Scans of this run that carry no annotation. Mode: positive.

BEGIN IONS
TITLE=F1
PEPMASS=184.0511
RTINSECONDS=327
97.9658 59
133.0359 61
147.0411 68
152.0275 88
161.0365 443
170.0414 999
174.9906 57
179.0460 279
182.0501 217
184.0496 162
END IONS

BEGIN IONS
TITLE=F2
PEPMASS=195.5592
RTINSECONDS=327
152.0299 74
161.0353 584
163.0336 56
170.0406 999
171.0441 56
173.0462 136
179.0462 482
182.0483 127
184.0527 180
193.0554 627
END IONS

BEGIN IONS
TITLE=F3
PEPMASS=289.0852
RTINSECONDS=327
175.0391 64
213.0525 59
229.0805 140
248.0615 83
251.0659 146
257.0627 230
266.0689 665
267.0728 66
275.0737 999
287.0857 70
END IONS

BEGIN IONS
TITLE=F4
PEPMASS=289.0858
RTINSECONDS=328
175.0377 110
211.0772 72
229.0850 208
248.0595 107
257.0657 258
266.0688 857
267.0721 70
275.0746 999
276.0739 64
285.0442 67
END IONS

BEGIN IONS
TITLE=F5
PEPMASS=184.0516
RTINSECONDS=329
129.0650 75
138.9898 54
152.0299 319
159.9709 61
160.9599 56
161.0352 999
170.0392 506
171.0418 56
179.0448 445
182.0505 430
END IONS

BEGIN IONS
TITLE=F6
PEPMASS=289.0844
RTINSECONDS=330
155.0826 57
229.0832 189
248.0603 108
251.0672 129
257.0638 321
266.0694 653
275.0733 999
276.0786 59
285.0398 96
287.0881 71
END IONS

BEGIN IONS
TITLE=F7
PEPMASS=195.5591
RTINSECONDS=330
128.0644 62
147.0381 75
152.0271 165
161.0351 774
170.0386 999
174.9709 71
179.0458 392
182.0496 133
191.0506 99
193.0559 584
END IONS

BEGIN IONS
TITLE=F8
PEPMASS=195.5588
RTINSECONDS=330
155.0873 114
161.0341 999
161.2087 138
170.0414 786
171.0466 69
174.9701 116
179.0447 541
182.0492 302
191.0525 106
193.0565 771
END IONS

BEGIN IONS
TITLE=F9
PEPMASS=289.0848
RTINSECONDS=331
175.0373 312
229.0816 277
229.1051 264
251.0709 282
257.0621 361
263.9638 233
266.0691 999
269.0734 238
275.0780 924
278.0835 308
END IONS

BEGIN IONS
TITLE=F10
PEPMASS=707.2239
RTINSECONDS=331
188.9622 105
229.0862 105
251.0674 999
252.0708 412
269.0733 312
407.9882 87
469.2418 90
479.1512 156
604.8225 90
657.3889 92
END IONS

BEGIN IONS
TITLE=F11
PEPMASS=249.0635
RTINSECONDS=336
138.0082 441
188.9515 426
210.0360 411
226.0017 470
226.0569 999
229.0324 558
230.0246 485
235.0376 661
238.0587 573
240.0495 470
END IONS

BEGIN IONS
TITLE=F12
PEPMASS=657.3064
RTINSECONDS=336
187.0934 47
227.0871 103
245.1407 107
267.1248 33
359.1092 21
413.1773 183
428.8393 25
453.2092 61
463.9388 21
657.3088 999
END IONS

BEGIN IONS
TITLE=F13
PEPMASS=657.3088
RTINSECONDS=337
187.0928 48
227.0868 78
245.1384 44
413.0982 39
413.1794 270
414.1762 31
453.2092 108
543.5957 31
619.3226 31
657.3077 999
END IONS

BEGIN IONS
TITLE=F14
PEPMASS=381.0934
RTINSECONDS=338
120.0867 346
127.1116 333
243.0825 358
324.0631 371
328.3633 371
346.0735 410
348.0993 346
366.0732 461
379.2001 832
379.2461 999
END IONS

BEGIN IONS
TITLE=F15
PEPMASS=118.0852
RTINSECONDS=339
78.9777 112
118.0845 999
END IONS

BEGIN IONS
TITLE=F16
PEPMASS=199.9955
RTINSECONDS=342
84.9579 214
123.1143 159
157.9990 229
158.9697 353
165.0506 159
175.9710 308
176.9752 268
185.9523 169
194.0532 159
199.9950 999
END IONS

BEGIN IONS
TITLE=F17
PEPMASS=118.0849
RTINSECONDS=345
76.9251 40
114.0326 102
118.0854 999
END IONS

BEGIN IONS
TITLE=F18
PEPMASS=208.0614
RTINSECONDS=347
88.0164 235
170.0222 242
176.0382 681
176.9774 267
185.0427 834
194.0502 840
197.0589 223
200.0469 280
206.0427 248
208.0602 999
END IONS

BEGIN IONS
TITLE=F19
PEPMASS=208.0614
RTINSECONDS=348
84.9580 218
139.1176 117
143.9948 303
161.1529 133
162.0093 133
176.0392 174
185.0475 999
194.0478 259
198.0707 174
199.0615 285
END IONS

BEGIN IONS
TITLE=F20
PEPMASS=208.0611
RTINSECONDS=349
84.9577 305
125.9843 485
143.9979 209
165.0741 174
184.9800 245
185.0221 197
185.0507 999
194.0526 915
201.0585 275
208.0574 335
END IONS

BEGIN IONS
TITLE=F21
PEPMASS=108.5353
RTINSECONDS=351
96.0075 354
98.5112 999
END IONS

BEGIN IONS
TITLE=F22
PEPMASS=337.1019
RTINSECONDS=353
258.8961 85
263.0508 105
294.9047 127
307.9391 88
312.9233 218
326.8776 85
335.1228 108
335.1831 105
335.2279 136
337.1004 999
END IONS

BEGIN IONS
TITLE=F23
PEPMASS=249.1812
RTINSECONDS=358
189.0299 64
196.0403 136
219.0896 136
228.9464 95
231.0798 77
249.1778 999
END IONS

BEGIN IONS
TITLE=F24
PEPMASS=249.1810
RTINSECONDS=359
121.0983 75
181.1509 85
191.1826 103
191.9430 92
214.9120 75
223.9633 85
230.9278 85
232.9296 114
233.0368 78
249.1816 999
END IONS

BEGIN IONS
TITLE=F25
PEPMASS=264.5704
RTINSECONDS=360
130.9781 292
203.0275 330
216.9724 302
217.0254 358
226.0255 999
235.0342 650
241.0539 424
245.0473 754
253.0730 396
262.0706 311
END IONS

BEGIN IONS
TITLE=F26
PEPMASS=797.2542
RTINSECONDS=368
281.0767 999
282.0801 131
299.0867 253
300.0929 68
539.1677 236
540.1721 88
END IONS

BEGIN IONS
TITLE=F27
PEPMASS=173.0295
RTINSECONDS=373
130.0057 83
131.0145 79
132.0027 86
150.0138 999
152.0256 83
168.0196 122
169.9841 68
END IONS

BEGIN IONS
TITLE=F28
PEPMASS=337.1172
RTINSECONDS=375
115.0582 23
125.0149 211
127.0114 47
129.0709 27
140.0227 26
177.1269 26
216.1046 24
290.8907 30
294.9238 51
337.1169 999
END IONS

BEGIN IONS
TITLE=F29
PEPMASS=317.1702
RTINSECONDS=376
104.0407 68
133.1089 88
149.0600 156
259.0999 85
269.9198 80
274.1847 80
276.9275 80
296.9068 143
307.8780 70
317.1689 999
END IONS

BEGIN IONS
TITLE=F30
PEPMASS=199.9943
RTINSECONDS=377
125.0036 192
137.9617 119
158.0011 225
175.9705 367
176.0113 133
176.9800 559
178.9553 124
194.0506 321
194.9868 165
199.9939 999
END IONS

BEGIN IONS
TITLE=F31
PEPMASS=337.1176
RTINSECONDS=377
104.0806 39
125.0151 166
189.0444 35
235.2449 37
250.9113 59
260.9138 41
274.1418 36
314.2118 48
335.2200 95
337.1135 999
END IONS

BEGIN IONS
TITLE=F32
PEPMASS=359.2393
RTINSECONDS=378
212.9164 60
253.9127 62
288.8931 64
299.9116 113
310.9010 70
334.9693 67
340.9621 70
342.3951 64
353.1565 81
359.2406 999
END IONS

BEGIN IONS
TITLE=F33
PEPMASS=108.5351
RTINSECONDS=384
87.0017 169
88.9906 337
96.0102 999
END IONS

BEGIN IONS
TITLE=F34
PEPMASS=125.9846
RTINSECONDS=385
84.9594 999
100.0726 69
102.9685 310
111.9940 114
120.9781 62
END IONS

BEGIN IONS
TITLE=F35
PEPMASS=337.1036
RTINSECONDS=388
207.0096 62
231.9617 62
239.0060 60
251.9134 76
276.8606 66
299.8965 85
312.9130 134
326.9267 60
328.1657 74
337.1039 999
END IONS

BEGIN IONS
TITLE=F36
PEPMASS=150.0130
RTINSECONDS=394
85.0624 53
99.0047 57
103.0518 72
122.0179 192
131.9953 64
134.0540 60
146.0279 192
147.0357 98
150.0145 999
END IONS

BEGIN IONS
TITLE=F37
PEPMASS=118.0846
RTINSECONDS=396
105.5372 49
118.0844 999
END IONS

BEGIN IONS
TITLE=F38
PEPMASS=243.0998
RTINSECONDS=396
131.0471 740
161.0536 740
167.0362 721
170.9677 833
189.0536 759
194.9473 666
200.9491 833
219.9554 518
220.0617 537
243.0961 999
END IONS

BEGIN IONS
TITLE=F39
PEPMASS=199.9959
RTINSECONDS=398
157.9941 190
176.9820 270
179.0465 125
186.0877 140
192.1147 190
193.9809 310
194.0501 175
194.9883 155
197.0547 125
199.9924 999
END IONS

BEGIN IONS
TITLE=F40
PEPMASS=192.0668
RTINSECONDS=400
132.0803 211
140.0316 358
168.0533 229
170.9590 174
174.1469 192
178.0619 165
186.9120 183
187.0622 999
188.0663 367
190.0712 238
END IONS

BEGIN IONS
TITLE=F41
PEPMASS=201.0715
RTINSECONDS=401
99.9837 183
128.9523 196
160.0509 189
176.9794 999
177.0793 189
182.0350 255
187.0676 228
190.0657 248
192.0618 228
194.9936 235
END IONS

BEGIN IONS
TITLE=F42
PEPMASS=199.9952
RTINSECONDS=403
142.0800 137
144.0013 137
158.0041 167
158.9643 141
176.0113 308
176.0479 130
176.9807 282
185.1103 219
186.0829 130
199.9961 999
END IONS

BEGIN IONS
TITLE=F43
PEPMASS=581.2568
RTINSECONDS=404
109.0267 167
213.0251 144
269.2497 122
454.8427 137
514.0290 129
528.2325 144
532.0486 129
549.7822 148
579.2415 220
581.2566 999
END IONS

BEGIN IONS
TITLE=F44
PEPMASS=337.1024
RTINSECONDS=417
277.1139 77
289.8857 83
294.9248 83
301.9469 91
303.1580 85
317.0056 88
317.2773 83
330.9118 107
331.2115 88
337.1039 999
END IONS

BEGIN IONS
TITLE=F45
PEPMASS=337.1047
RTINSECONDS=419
112.9876 104
180.0493 139
277.0417 123
297.8994 201
299.9341 127
324.9933 123
329.7783 147
334.8903 135
335.1052 112
337.1008 999
END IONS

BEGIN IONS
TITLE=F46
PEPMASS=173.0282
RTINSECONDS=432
97.9668 58
104.0059 94
131.9889 139
140.0179 103
148.0440 99
150.0127 999
151.9365 85
168.0191 166
END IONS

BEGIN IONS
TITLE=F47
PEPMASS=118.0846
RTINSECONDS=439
76.9279 45
118.0840 999
END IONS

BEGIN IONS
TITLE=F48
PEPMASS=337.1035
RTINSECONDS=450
252.8324 178
269.9148 119
277.9163 146
291.1305 128
294.9107 192
308.9035 214
309.9114 141
315.1843 146
330.9418 169
337.1046 999
END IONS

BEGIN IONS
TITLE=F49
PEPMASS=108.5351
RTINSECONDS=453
85.0073 90
87.0033 999
88.0267 155
96.0081 618
99.0125 485
104.0002 184
106.0121 132
107.0117 108
END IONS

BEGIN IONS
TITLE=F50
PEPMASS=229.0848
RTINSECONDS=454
141.0900 31
159.0414 30
173.0596 30
175.0358 102
201.0478 29
208.0828 35
213.0519 43
214.0652 30
214.9456 67
229.0830 999
END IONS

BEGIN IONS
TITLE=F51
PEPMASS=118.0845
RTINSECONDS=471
84.0079 78
118.0855 999
END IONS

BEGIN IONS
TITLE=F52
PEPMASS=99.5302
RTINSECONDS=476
98.5122 133
98.9838 999
99.5310 218
END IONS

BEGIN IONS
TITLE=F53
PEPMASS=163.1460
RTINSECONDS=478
81.0687 219
82.0711 94
106.0930 119
107.0837 272
117.0514 194
136.0277 97
138.9917 94
147.9890 147
151.0618 87
163.1450 999
END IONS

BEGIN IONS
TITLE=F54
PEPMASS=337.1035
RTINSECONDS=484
127.1083 100
158.9297 111
258.0362 100
293.8818 100
294.9231 125
294.9984 121
312.9228 225
315.9516 107
328.9166 111
337.1043 999
END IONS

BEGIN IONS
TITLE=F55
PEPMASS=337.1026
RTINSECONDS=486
184.2133 243
267.9047 103
269.9168 118
290.0733 87
306.9083 93
307.8919 100
308.3628 121
320.8979 100
323.2341 115
337.1040 999
END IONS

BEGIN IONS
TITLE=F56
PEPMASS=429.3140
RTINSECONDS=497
299.9022 100
312.8882 93
323.8366 123
344.0329 110
367.8370 106
389.0216 103
395.9358 93
403.6639 103
410.8116 113
429.3198 999
END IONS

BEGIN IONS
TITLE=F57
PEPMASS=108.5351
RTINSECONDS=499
93.0181 42
95.0136 87
96.0051 102
97.5104 60
98.5109 999
END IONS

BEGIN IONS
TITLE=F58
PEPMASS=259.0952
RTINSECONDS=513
165.1085 40
182.0837 43
200.9356 34
201.0529 66
227.0681 85
229.0475 219
244.0641 49
252.9493 119
254.9518 80
259.0920 999
END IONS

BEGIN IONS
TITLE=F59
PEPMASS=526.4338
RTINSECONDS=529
89.0591 320
133.0804 153
177.1080 153
327.2032 679
328.1966 142
450.8070 153
486.4572 138
486.5454 142
509.3618 160
526.4302 999
END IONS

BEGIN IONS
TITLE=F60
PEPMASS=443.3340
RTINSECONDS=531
159.0230 49
252.8475 64
262.8844 75
362.9869 67
364.9377 52
367.0226 51
376.8558 75
403.1887 107
403.8373 52
443.3347 999
END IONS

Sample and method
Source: Citrus sinensis
Mass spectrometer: maXis 4G
Preparation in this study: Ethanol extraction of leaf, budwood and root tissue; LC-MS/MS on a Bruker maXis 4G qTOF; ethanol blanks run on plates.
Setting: orchard grove
Disease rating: 3
Strain: Temple scion
Genotype: rootstock Cleopatra Mandarin
Material: Roots
Extract: ethanol
Title: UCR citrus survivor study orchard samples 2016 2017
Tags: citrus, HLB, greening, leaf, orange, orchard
